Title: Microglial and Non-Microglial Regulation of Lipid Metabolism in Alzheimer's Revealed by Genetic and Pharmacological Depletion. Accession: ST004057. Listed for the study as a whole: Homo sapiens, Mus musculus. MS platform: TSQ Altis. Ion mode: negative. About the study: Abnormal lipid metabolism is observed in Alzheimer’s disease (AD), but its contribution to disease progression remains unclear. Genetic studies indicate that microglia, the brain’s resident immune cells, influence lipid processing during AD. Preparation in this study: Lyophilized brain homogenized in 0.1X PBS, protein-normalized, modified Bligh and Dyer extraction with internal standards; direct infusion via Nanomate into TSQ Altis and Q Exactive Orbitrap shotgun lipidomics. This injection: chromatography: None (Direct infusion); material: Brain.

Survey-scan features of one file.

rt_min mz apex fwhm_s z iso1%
0.36 930.3 4.3e4 15 - -
0.36 974.9 4.1e4 9 - -
0.36 911.6 3.8e4 34 - -
0.36 641.5 3.7e4 6 - -
0.36 895.9 3.4e4 6 - -
0.37 821.5 9.5e4 24 - -
0.37 868.5 7.5e4 14 - -
0.37 759.0 6.9e4 10 - -
0.37 857.9 6.6e4 6 - -
0.37 657.2 6.0e4 17 - -
0.37 663.2 5.4e4 8 - -
0.37 900.4 5.3e4 26 - -
0.37 913.0 5.2e4 10 - -
0.37 649.8 3.7e4 4 - -
0.37 967.2 3.6e4 14 - -
0.37 943.4 3.6e4 19 - -
0.39 680.4 1.1e5 6 - -
0.39 659.1 9.0e4 6 - -
0.39 654.4 8.3e4 10 1 68
0.39 714.4 7.2e4 18 - -
0.39 614.0 7.2e4 22 - -
0.39 618.9 6.4e4 6 - -
0.39 622.4 6.3e4 15 - -
0.39 800.9 6.1e4 7 - -
0.39 847.4 6.0e4 12 - -
0.39 907.5 5.3e4 22 - -
0.39 697.1 4.9e4 10 - -
0.39 970.0 4.3e4 16 - -
0.39 929.9 3.6e4 10 - -
0.40 832.0 7.7e4 6 - -
0.40 676.0 6.7e4 6 - -
0.40 673.5 6.0e4 9 - -
0.40 874.3 4.6e4 17 - -
0.40 707.1 4.6e4 15 - -
0.40 996.3 4.6e4 14 - -
0.40 973.5 3.8e4 23 1 89
0.40 977.2 3.2e4 18 - -
0.41 700.5 2.0e5 22 - -
0.41 742.0 8.6e4 5 - -
0.41 736.6 7.2e4 15 - -
0.41 638.6 6.5e4 9 - -
0.41 628.6 6.1e4 18 - -
0.41 918.3 5.6e4 13 - -
0.41 653.3 5.5e4 6 - -
0.41 916.2 3.5e4 8 - -
0.41 991.8 3.2e4 14 - -
0.43 810.5 1.4e5 20 - -
0.43 693.4 1.1e5 31 - -
0.43 723.4 1.0e5 18 - -
0.43 740.5 7.4e4 22 - -
0.43 643.6 6.0e4 12 - -
0.43 783.1 6.0e4 8 - -
0.43 968.5 4.9e4 13 - -
0.43 938.2 4.7e4 26 - -
0.43 964.1 3.7e4 12 - -
0.43 915.6 3.6e4 18 - -
0.43 859.8 3.4e4 17 - -
0.43 999.0 3.2e4 6 - -
0.44 756.5 1.0e5 18 - -
0.44 819.4 9.4e4 16 - -
0.44 645.9 7.4e4 6 1 65
0.44 922.7 4.6e4 10 - -
0.44 617.9 4.2e4 14 - -
0.44 984.1 3.3e4 11 - -
0.45 783.8 1.1e5 6 - -
0.45 823.7 8.0e4 12 1 59
0.45 699.0 6.9e4 30 - -
0.45 703.8 6.7e4 7 - -
0.45 855.9 6.4e4 4 - -
0.45 657.8 6.3e4 5 - -
0.45 694.8 5.8e4 5 - -
0.45 676.4 5.7e4 10 - -
0.45 997.5 5.6e4 3 - -
0.45 734.7 5.6e4 20 - -
0.45 704.5 5.3e4 5 - -
0.45 660.2 5.1e4 9 - -
0.45 992.5 4.3e4 15 - -
0.45 929.4 4.3e4 13 - -
0.45 994.0 4.1e4 9 - -
0.45 989.3 3.2e4 10 - -
0.47 720.0 9.3e4 10 - -
0.47 850.5 8.1e4 42 - -
0.47 689.4 7.5e4 36 - -
0.47 801.4 5.4e4 7 - -
0.47 705.8 5.4e4 12 - -
0.47 950.6 4.7e4 17 - -
0.47 663.6 4.3e4 8 - -
0.48 982.4 5.8e4 6 - -
0.48 828.3 5.1e4 10 - -
0.48 861.6 4.9e4 9 - -
0.48 892.5 4.6e4 18 - -
0.48 966.4 4.1e4 26 1 60
0.48 953.9 4.1e4 11 - -
0.48 962.6 4.0e4 7 - -
0.48 893.2 3.6e4 18 - -
0.49 784.4 8.4e4 5 - -
0.49 601.5 7.9e4 18 - -
0.49 609.1 7.1e4 17 - -
0.49 715.3 6.5e4 14 - -
0.49 803.5 6.2e4 18 - -
0.49 639.5 6.0e4 15 - -
0.49 920.6 5.1e4 10 - -
0.49 981.6 4.8e4 12 - -
0.49 692.6 4.8e4 21 - -
0.49 969.0 4.6e4 16 - -
0.49 906.1 4.4e4 10 - -
0.49 936.4 4.2e4 21 - -
0.49 707.6 3.7e4 8 - -
0.49 948.2 2.2e4 9 - -
0.51 838.0 9.2e4 12 - -
0.51 608.4 6.9e4 8 - -
0.51 609.7 5.9e4 25 - -
0.51 662.4 5.5e4 8 - -
0.51 630.3 5.3e4 21 - -
0.51 682.1 5.2e4 6 - -
0.51 970.7 4.8e4 6 - -
0.51 998.4 4.5e4 5 1 63
0.51 979.5 4.3e4 14 - -
0.51 988.9 3.2e4 11 - -
0.52 761.6 7.8e4 6 - -
0.52 660.6 6.2e4 24 - -
0.52 800.4 5.7e4 9 - -
0.52 940.5 5.3e4 5 - -
0.52 937.3 4.7e4 18 - -
0.52 925.5 4.7e4 13 - -
0.52 985.0 2.6e4 15 - -
0.53 820.2 8.1e4 7 - -
0.53 756.9 6.9e4 6 - -
0.53 695.1 6.5e4 7 - -
0.53 854.8 5.4e4 8 - -
0.53 855.4 5.3e4 43 - -
0.53 918.7 4.7e4 14 - -
0.53 648.4 4.7e4 6 - -
0.53 976.1 4.3e4 6 - -
0.53 958.4 4.2e4 11 - -
0.53 989.6 4.0e4 7 - -
0.55 674.4 7.2e4 25 - -
0.55 624.3 6.5e4 18 - -
0.55 664.1 6.4e4 8 - -
0.55 606.9 6.1e4 25 - -
0.55 614.4 5.9e4 14 - -
0.55 907.1 4.8e4 7 - -
0.55 986.1 4.4e4 3 - -
0.55 604.3 4.1e4 7 - -
0.55 901.8 3.6e4 14 - -
0.55 901.1 3.6e4 7 - -
0.55 966.7 3.4e4 6 - -
0.55 939.7 2.9e4 15 - -
0.55 876.2 2.8e4 7 - -
0.56 721.6 8.1e4 18 - -
0.56 814.0 6.8e4 3 - -
0.56 699.6 6.6e4 18 - -
0.56 858.8 5.9e4 5 - -
0.56 890.6 5.6e4 17 - -
0.56 828.5 5.4e4 18 - -
0.56 706.3 5.1e4 4 - -
0.56 984.1 5.1e4 6 - -
0.56 941.3 4.4e4 16 - -
0.56 962.2 3.3e4 6 - -
0.57 643.5 6.9e4 13 - -
0.57 607.6 6.0e4 13 - -
0.57 713.3 5.4e4 21 - -
0.57 652.5 5.3e4 8 - -
0.57 952.9 5.2e4 3 - -
0.57 734.2 5.2e4 10 - -
0.57 871.4 4.9e4 30 - -
0.57 801.6 3.7e4 6 - -
0.57 995.4 3.2e4 9 - -
0.59 783.5 1.0e5 17 - -
0.59 758.5 9.0e4 33 - -
0.59 704.3 6.8e4 10 - -
0.59 634.8 6.2e4 6 - -
0.59 995.1 6.1e4 7 - -
0.59 638.0 5.9e4 3 - -
0.59 712.9 5.7e4 21 - -
0.59 623.4 5.3e4 9 - -
0.59 968.2 5.3e4 11 - -
0.59 944.0 4.5e4 17 - -
0.59 608.8 4.4e4 6 - -
0.59 612.8 4.3e4 9 - -
0.59 976.9 4.3e4 17 - -
0.59 920.2 4.3e4 4 - -
0.59 912.0 4.1e4 13 - -
0.59 733.8 3.9e4 9 - -
0.60 675.4 9.0e4 32 - -
0.60 876.5 6.5e4 14 - -
0.60 651.8 6.0e4 6 - -
0.60 603.4 5.9e4 15 - -
0.60 655.7 5.7e4 7 - -
0.60 639.9 5.6e4 6 - -
0.60 610.2 5.3e4 29 - -
0.60 735.1 5.1e4 12 - -
0.60 621.5 4.9e4 21 - -
0.60 844.9 4.8e4 7 - -
0.60 926.2 4.7e4 10 - -
0.60 996.9 4.5e4 11 - -
0.60 941.8 4.0e4 22 - -
0.60 931.6 3.9e4 13 - -
0.61 797.2 9.3e4 6 - -
0.61 854.5 7.9e4 11 - -
